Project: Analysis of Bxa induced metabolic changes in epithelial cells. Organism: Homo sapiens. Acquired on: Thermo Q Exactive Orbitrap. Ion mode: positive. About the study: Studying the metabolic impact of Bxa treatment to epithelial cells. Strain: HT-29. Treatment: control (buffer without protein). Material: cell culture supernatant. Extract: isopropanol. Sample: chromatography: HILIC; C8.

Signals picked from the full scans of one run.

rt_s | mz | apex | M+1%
550 | 125.986 | 1.6e6 | -
550 | 84.960 | 4.3e5 | -
551 | 196.170 | 2.4e5 | -
551 | 84.960 | 4.1e5 | -
552 | 198.185 | 3.3e5 | -
553 | 196.170 | 2.6e5 | 13
554 | 214.090 | 1.4e6 | -
554 | 118.086 | 1.2e6 | -
554 | 170.081 | 4.3e5 | -
555 | 241.031 | 1.5e6 | 6
555 | 143.997 | 2.8e5 | -
556 | 367.183 | 2.3e5 | 13
556 | 263.146 | 2.4e6 | 8
556 | 143.997 | 2.3e5 | -
557 | 292.198 | 7.2e5 | 11
558 | 175.119 | 2.4e7 | -
558 | 197.101 | 4.2e5 | -
559 | 259.072 | 5.5e5 | 7
559 | 371.213 | 4.8e5 | 13
559 | 175.119 | 2.9e7 | 7
560 | 349.231 | 2.2e6 | 13
560 | 197.101 | 4.9e5 | 6
561 | 144.102 | 2.8e5 | 6
562 | 118.086 | 5.3e5 | -
562 | 158.117 | 5.7e5 | -
562 | 189.135 | 3.2e5 | 6
563 | 198.185 | 2.6e5 | -
564 | 158.117 | 1.0e6 | 9
564 | 110.071 | 3.2e5 | -
564 | 198.185 | 2.5e5 | -
567 | 198.185 | 2.8e5 | -
568 | 178.059 | 3.9e5 | -
569 | 110.071 | 6.1e5 | -
569 | 130.086 | 3.1e5 | -
570 | 229.155 | 6.3e5 | 12
570 | 118.086 | 4.2e5 | -
570 | 156.077 | 6.0e6 | 7
570 | 110.071 | 7.2e5 | 6
570 | 116.071 | 3.5e5 | 5
570 | 133.097 | 3.3e5 | 4
572 | 147.113 | 2.0e7 | -
573 | 178.059 | 5.6e5 | -
573 | 477.271 | 4.9e5 | 18
573 | 231.065 | 4.2e5 | 8
573 | 84.081 | 2.0e6 | 5
573 | 131.089 | 7.5e5 | 2
574 | 130.086 | 1.2e7 | 0
574 | 147.113 | 2.2e7 | 0
574 | 156.077 | 4.5e6 | -
574 | 148.116 | 1.5e6 | 2
574 | 129.102 | 6.3e5 | 3
574 | 499.253 | 4.0e5 | 15
574 | 84.081 | 1.8e6 | -
574 | 169.095 | 7.7e5 | -
574 | 116.071 | 2.3e5 | -
577 | 205.155 | 4.9e5 | 8
577 | 144.102 | 2.6e5 | 7
578 | 130.086 | 3.9e6 | 6
579 | 198.185 | 2.5e5 | -
580 | 157.080 | 2.2e5 | -
582 | 175.119 | 3.1e6 | -
582 | 125.986 | 4.3e5 | -
583 | 196.170 | 2.2e5 | -
583 | 170.081 | 2.2e5 | -
584 | 125.986 | 4.0e5 | 3
584 | 198.185 | 3.0e5 | -
584 | 122.071 | 2.8e5 | -
586 | 122.071 | 1.4e6 | -
587 | 122.071 | 2.2e6 | 10
587 | 144.048 | 1.2e6 | 8
588 | 144.048 | 2.1e6 | 4
589 | 122.071 | 5.7e6 | -
589 | 144.048 | 2.3e6 | 6
590 | 265.112 | 5.1e7 | 15
590 | 144.048 | 2.5e6 | 5
590 | 122.071 | 5.0e6 | 7
591 | 122.071 | 5.4e6 | -
592 | 122.071 | 2.4e6 | -
593 | 161.128 | 2.2e5 | -
594 | 118.086 | 3.1e5 | -
596 | 203.150 | 2.4e6 | 0
596 | 156.077 | 3.2e5 | -
597 | 122.071 | 3.4e5 | -
598 | 227.114 | 3.6e5 | 10
598 | 125.986 | 3.6e5 | -
600 | 175.119 | 4.1e5 | -
602 | 175.119 | 3.3e5 | -
603 | 118.086 | 3.4e5 | -
604 | 196.170 | 2.5e5 | -
607 | 288.290 | 2.7e5 | -
607 | 170.081 | 2.4e5 | -
612 | 170.092 | 3.7e5 | 8
613 | 198.185 | 3.6e5 | -
613 | 125.986 | 3.5e5 | -
615 | 196.170 | 2.6e5 | -
616 | 125.986 | 3.2e5 | -
621 | 175.119 | 3.8e5 | -
621 | 229.155 | 2.8e5 | 12
622 | 357.161 | 3.0e5 | 28
623 | 600.284 | 4.6e6 | 26
